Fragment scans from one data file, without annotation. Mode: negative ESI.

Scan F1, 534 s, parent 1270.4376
**large, >40%** 198.9188	216.9286
**medium, 10-40%** 309.9218	326.9537	366.4055	464.9610	500.8682	540.4127	850.5701

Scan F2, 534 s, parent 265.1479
**large, >40%** 265.1481
**medium, 10-40%** 96.9601
**small, <10%** 59.0174	66.0656	96.0775

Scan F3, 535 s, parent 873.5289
**large, >40%** 281.2493	283.2661	775.5530
**medium, 10-40%** 72.9456	379.4442	442.9831	817.8596

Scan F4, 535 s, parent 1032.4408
**large, >40%** 96.9695	198.9180	216.9289	255.2330	281.2492	716.5267	836.4800
**medium, 10-40%** 78.9588	283.2641	814.5442
**small, <10%** 123.9061	162.1667	177.8925	213.9919	228.0697	559.4429	607.4840

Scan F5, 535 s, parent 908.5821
**large, >40%** 96.9697
**medium, 10-40%** 78.9589
**small, <10%** 96.9048	232.9265	575.5449	708.0829	770.9277

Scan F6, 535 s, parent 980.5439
**large, >40%** 96.9696
**medium, 10-40%** 78.9588	176.9357	194.9465
**small, <10%** 882.5599

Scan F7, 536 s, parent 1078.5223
**large, >40%** 96.9696
**medium, 10-40%** 78.9588	176.9361	194.9464	882.5681
**small, <10%** 186.7724	324.9632	459.2948	542.0211	649.8568	911.7764

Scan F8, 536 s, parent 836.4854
**large, >40%** 255.2336	281.2491
**medium, 10-40%** 716.5267
**small, <10%** 73.0095	96.9695	155.9484	167.1797	536.3201	539.1181	613.0026

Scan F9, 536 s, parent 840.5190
**large, >40%** 281.2489
**medium, 10-40%** 742.5413
**small, <10%** 78.9587	140.0119	152.9960	282.2513	309.2794	335.2957	337.3119	478.2947	753.5471

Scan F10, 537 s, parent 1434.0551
**large, >40%** 281.2490	716.5257
**medium, 10-40%** 255.2325
**small, <10%** 108.1257	136.0421	152.9310	537.4978

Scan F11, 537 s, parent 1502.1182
**large, >40%** 281.2488
**medium, 10-40%** 255.2334	282.2515	716.5220
**small, <10%** 123.3842	124.9690	155.7500	207.6802	291.1339	543.0159	702.7444	717.5306	1386.0496

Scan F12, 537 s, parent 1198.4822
**large, >40%** 198.9178	216.9281
**medium, 10-40%** 96.9696	314.9057
**small, <10%** 89.9995	176.9360	226.0755	324.1158	354.2585	358.1232	360.0902

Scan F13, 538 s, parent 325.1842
**large, >40%** 325.1847
**small, <10%** 92.0207	169.1722	245.2137

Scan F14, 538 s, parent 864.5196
**large, >40%** 283.2646	303.2333
**medium, 10-40%** 766.5424
**small, <10%** 96.9696	140.0120	196.0385	259.2430	281.2497	304.2363	305.2489	480.3104	767.5480

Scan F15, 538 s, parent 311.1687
**large, >40%** 311.1690
**small, <10%** 51.9557	72.8942	97.1050	123.9675	149.0976	183.0116	217.0736	221.0260

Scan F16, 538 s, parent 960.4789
**large, >40%** 281.2489
**medium, 10-40%** 96.9697	742.5399	862.4960
**small, <10%** 78.9586	110.9021	197.1351	198.9183	216.9285	478.2946

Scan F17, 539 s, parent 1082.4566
**large, >40%** 216.9284	303.2327	886.5046
**medium, 10-40%** 96.9697	198.9180	283.2642	766.5429
**small, <10%** 78.9583	95.9585	98.0999	186.8951	215.9025	370.3415	480.3121	525.8495	831.0535	1064.7777

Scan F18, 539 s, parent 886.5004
**large, >40%** 283.2639	303.2332
**medium, 10-40%** 96.9696	766.5410
**small, <10%** 78.9588	84.8854	128.8513	140.0117	259.2423	284.1040	303.2652	364.4029	457.2946	461.8748

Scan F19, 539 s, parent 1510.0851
**large, >40%** 281.2487	303.2330
**medium, 10-40%** 283.2642	742.5416	766.5415
**small, <10%** 245.4892	478.2991	480.3053	538.2979	879.6325	968.6508	1218.8215

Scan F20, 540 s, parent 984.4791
**large, >40%** 283.2646	303.2332	766.5416
**medium, 10-40%** 78.9586	96.9696	198.9181	886.5012
**small, <10%** 75.0146	140.0109	162.1970	216.9289	259.2433	265.9788	277.8449	480.3082	644.6257	899.2607

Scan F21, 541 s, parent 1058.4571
**large, >40%** 216.9285	281.2490	862.5061
**medium, 10-40%** 96.9695	198.9187	742.5406
**small, <10%** 78.9587	90.9789	181.9128	478.2980	641.8040

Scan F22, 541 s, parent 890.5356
**large, >40%** 283.2640	303.2331	329.2487	792.5594
**medium, 10-40%** 96.9697	241.0119	284.2688	305.2508	307.2643	309.2816
**small, <10%** 78.9589	140.0112	152.9959	182.1044	196.0392	285.2587	308.2672	419.2573	480.3040	499.2056	602.7620	741.9595

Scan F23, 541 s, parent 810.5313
**large, >40%** 281.2486
**medium, 10-40%** 742.5416
**small, <10%** 86.9299	140.0111	267.2347	282.2531	558.1348	647.2232

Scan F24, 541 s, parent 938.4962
**large, >40%** 281.2483
**medium, 10-40%** 96.9699	742.5419
**small, <10%** 217.8909	563.0993

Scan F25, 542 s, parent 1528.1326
**large, >40%** 281.2495
**medium, 10-40%** 282.2524	742.5412	743.5479
**small, <10%** 134.8511	326.6330	969.6494

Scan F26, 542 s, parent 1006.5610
**large, >40%** 96.9696
**medium, 10-40%** 78.9588	303.2337
**small, <10%** 116.1561	132.8212	176.9360	194.9465	307.9441	583.4183	902.9769

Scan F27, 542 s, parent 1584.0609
**large, >40%** 281.2490	742.5393
**small, <10%** 126.3197	131.4445	166.0549	376.4947	379.6337	743.3821	743.5323	751.0737	1264.4205	1503.9471

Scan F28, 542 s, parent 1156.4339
**large, >40%** 216.9286	281.2494	862.5017
**medium, 10-40%** 198.9183	314.9052	742.5406

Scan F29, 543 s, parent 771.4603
**large, >40%** 152.9960	255.2330	281.2484	673.4824
**medium, 10-40%** 78.9589	391.2254	409.2347	417.2419
**small, <10%** 91.9088	96.9602	513.8784	538.7662

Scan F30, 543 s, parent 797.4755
**large, >40%** 152.9959	281.2486
**medium, 10-40%** 78.9587	417.2398	435.2522	699.4982
**small, <10%** 73.0681	96.9603	96.9694

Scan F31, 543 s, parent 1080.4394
**large, >40%** 281.2487	742.5421
**medium, 10-40%** 78.9588	96.9697	198.9187	216.9289	318.8779
**small, <10%** 82.8929	148.8403	153.8232	176.0435	183.9174	194.9478	300.8666	355.0633	433.7405	434.1759	862.5170	964.4568

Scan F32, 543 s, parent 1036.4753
**large, >40%** 194.9469	281.2488	742.5421
**medium, 10-40%** 96.9694	176.9364	189.8998	191.8842	575.5975	1022.8051

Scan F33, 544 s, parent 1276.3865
**large, >40%** 216.9288	281.2482	300.8663	318.8764	336.8878
**medium, 10-40%** 127.8357	171.1581	281.3057	645.0998	775.0229	964.4532	982.4616

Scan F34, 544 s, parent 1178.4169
**large, >40%** 281.2485	318.8757
**medium, 10-40%** 96.9696	198.9180	216.9293	300.8657	336.8866	538.1531	742.5476	964.4553
**small, <10%** 130.8227	197.0899

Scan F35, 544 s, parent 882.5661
**large, >40%** 96.9696
**medium, 10-40%** 78.9588
**small, <10%** 94.0785	279.2296	281.2471	312.3777	431.4503	451.4638	563.1628	642.0706	665.5511	731.8762

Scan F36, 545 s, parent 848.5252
**large, >40%** 305.2491	331.2650
**medium, 10-40%** 750.5505
**small, <10%** 117.0580	194.8653	249.8186	529.5522

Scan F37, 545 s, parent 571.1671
**large, >40%** 473.1898
**small, <10%** 166.8251	294.7683	374.8777	474.1913	491.2021

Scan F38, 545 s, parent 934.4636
**large, >40%** 253.2170	716.5269
**medium, 10-40%** 78.9590	96.9696	198.9185	281.2488	283.2637	576.6170	836.4851
**small, <10%** 68.9776	80.9506	91.9170	118.1414

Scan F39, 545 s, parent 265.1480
**large, >40%** 265.1481
**medium, 10-40%** 96.9602
**small, <10%** 54.9981	259.9205

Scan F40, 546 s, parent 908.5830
**large, >40%** 96.9696
**medium, 10-40%** 78.9587
**small, <10%** 76.8863	166.1026	178.0089	200.0272	293.8918	358.0922	476.5244

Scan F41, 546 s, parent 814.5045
**large, >40%** 253.2175	283.2644
**medium, 10-40%** 152.9957	281.2487	305.2490	311.2953	716.5266
**small, <10%** 78.9587	96.9697	140.0116	254.2204	255.2335	279.2333	307.2659	419.2585	447.2890	480.3082	727.5335	754.5791

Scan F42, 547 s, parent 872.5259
**large, >40%** 327.2338	774.5471
**medium, 10-40%** 283.2440	464.3172
**small, <10%** 78.9588	91.0405	96.9696	106.9010	142.0879	229.1966	242.9828	297.8999	536.5624	628.7433	656.3345	818.4492

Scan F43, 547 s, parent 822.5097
**large, >40%** 305.2489
**medium, 10-40%** 277.2178	436.2806	724.5301
**small, <10%** 96.9698	279.2325	306.2532	418.2720

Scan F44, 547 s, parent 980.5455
**large, >40%** 96.9697
**medium, 10-40%** 78.9587	176.9368
**small, <10%** 111.0475	194.9468	286.8123	332.1965	829.3036	901.0845	921.0562

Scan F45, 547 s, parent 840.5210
**large, >40%** 281.2488	283.2645
**medium, 10-40%** 78.9588	96.9696	152.9959	279.2332	307.2646	333.2802	337.3121	419.2571	742.5416	753.5471
**small, <10%** 196.0379	253.2173	255.2333	282.2524	305.2491	311.2961	437.2680	469.2737	473.3038	478.2965

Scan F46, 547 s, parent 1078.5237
**large, >40%** 96.9696
**medium, 10-40%** 78.9587	176.9360	194.9466	501.2201	635.3894	882.5681	1061.3306
**small, <10%** 142.8688	183.1934	306.1013	343.1790	569.0389	870.2391

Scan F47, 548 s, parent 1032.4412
**large, >40%** 78.9588	79.0918	96.9697	118.1380	251.0283	253.2180	348.7761	520.5735	667.1340

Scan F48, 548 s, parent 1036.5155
**large, >40%** 78.9588	96.9696
**medium, 10-40%** 176.9359	194.9466	281.2484	742.5434	840.5562
**small, <10%** 76.8910	472.0886	579.1522	968.9073

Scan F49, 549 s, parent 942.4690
**large, >40%** 305.2491
**medium, 10-40%** 96.9697	436.2822	724.5311	844.4923
**small, <10%** 78.9587	198.9181	216.9285	418.2732

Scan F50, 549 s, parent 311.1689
**large, >40%** 311.1693
**small, <10%** 145.0099	149.0974	183.0119	216.8558

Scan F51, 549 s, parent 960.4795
**large, >40%** 96.9699	279.2338	281.2488	742.5432
**medium, 10-40%** 198.9181	216.9287	283.2646	307.2645	862.5052
**small, <10%** 78.9589	89.0597	102.0996	127.8717	130.1021	136.9432	168.9885	336.7509	363.0132	394.3919	420.0522	539.4851

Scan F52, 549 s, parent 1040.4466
**large, >40%** 216.9293	305.2487	724.5302	844.4935
**medium, 10-40%** 96.9696	198.9191
**small, <10%** 75.9532	78.9587	216.9484	436.2823	713.0313	761.6296	868.4241

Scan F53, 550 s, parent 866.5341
**large, >40%** 281.2491	307.2648
**medium, 10-40%** 78.9587	96.9696	152.9965	279.2341	309.2792	337.3117	768.5559	779.5629
**small, <10%** 78.9628	140.0127	201.0525	304.2372	305.2484	361.3137	406.6706	519.7433

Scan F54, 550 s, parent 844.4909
**large, >40%** 281.2489	305.2486
**medium, 10-40%** 295.2643	724.5357	784.5870
**small, <10%** 73.0468	78.9584	96.9696	267.2320	284.2675	310.1641	328.8628	344.4131	401.9791	410.0433	418.2727	436.2832	450.7637	456.6539	580.5875	741.4356	797.7166

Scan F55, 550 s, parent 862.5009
**large, >40%** 283.2641	303.2335	766.5383
**medium, 10-40%** 248.3080	259.2427	329.2471	368.9722	478.2952	498.8128	514.6066	588.0447
**small, <10%** 278.8193

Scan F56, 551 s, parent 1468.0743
**large, >40%** 281.2489	305.2489	742.5457
**medium, 10-40%** 279.2324	469.2943	724.5311	976.3652
**small, <10%** 106.0269	139.0589	526.7579

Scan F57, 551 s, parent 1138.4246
**large, >40%** 216.9296	305.2492	724.5306	844.4925
**medium, 10-40%** 78.9637	100.9255	198.9174	216.9471	249.0249	442.9235	456.9230	582.9012	1029.7673	1118.2914

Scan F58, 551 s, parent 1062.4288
**large, >40%** 305.2497	724.5350
**medium, 10-40%** 78.9589	96.9695	173.1911	180.0544	216.9290	300.8679	415.7976	537.1252	692.9647	768.5536	790.7632	813.0627	973.2943

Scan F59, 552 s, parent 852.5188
**large, >40%** 283.2646	291.2329	305.2498	754.5450
**medium, 10-40%** 269.2496
**small, <10%** 387.3307

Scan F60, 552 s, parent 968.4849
**large, >40%** 96.9697	305.2488
**medium, 10-40%** 78.9588	750.5496	870.5054
**small, <10%** 104.9513	148.0429	176.9361	194.9468	198.9181	216.9286	331.2618	412.4395	439.5378	444.2874	462.3017

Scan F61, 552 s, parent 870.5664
**large, >40%** 96.9697	305.2485
**medium, 10-40%** 78.9588
**small, <10%** 80.0997	149.8637	178.1808	221.2321	281.2491	290.1392	462.2972	652.4578	750.5497

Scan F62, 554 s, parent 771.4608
**large, >40%** 152.9958	255.2330	281.2486
**medium, 10-40%** 78.9588	282.2527	283.2571	307.2632	308.2685	309.2711	391.2255	417.2415	673.4820
**small, <10%** 96.9601	96.9699	340.9346	379.3715	409.2399	458.3847

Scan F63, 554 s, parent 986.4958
**large, >40%** 281.2499	307.2647	768.5611
**medium, 10-40%** 78.9587	96.9697	198.9174	888.5182
**small, <10%** 77.9220	78.0541	145.8651	216.9289	288.0485	316.3637	495.5837	725.9713	728.8455	769.5611	955.2410

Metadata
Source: Homo sapiens
Acquired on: Thermo Q Exactive Orbitrap
Sample: method: negative polarity, reversed-phase C18; material: LNCaP AI cells; extract: butanol-methanol (1:1); strain: LNCaP AI; chromatography: Reversed phase; Acquity CSH C18 (100 x 2.1mm, 1.7um)
Data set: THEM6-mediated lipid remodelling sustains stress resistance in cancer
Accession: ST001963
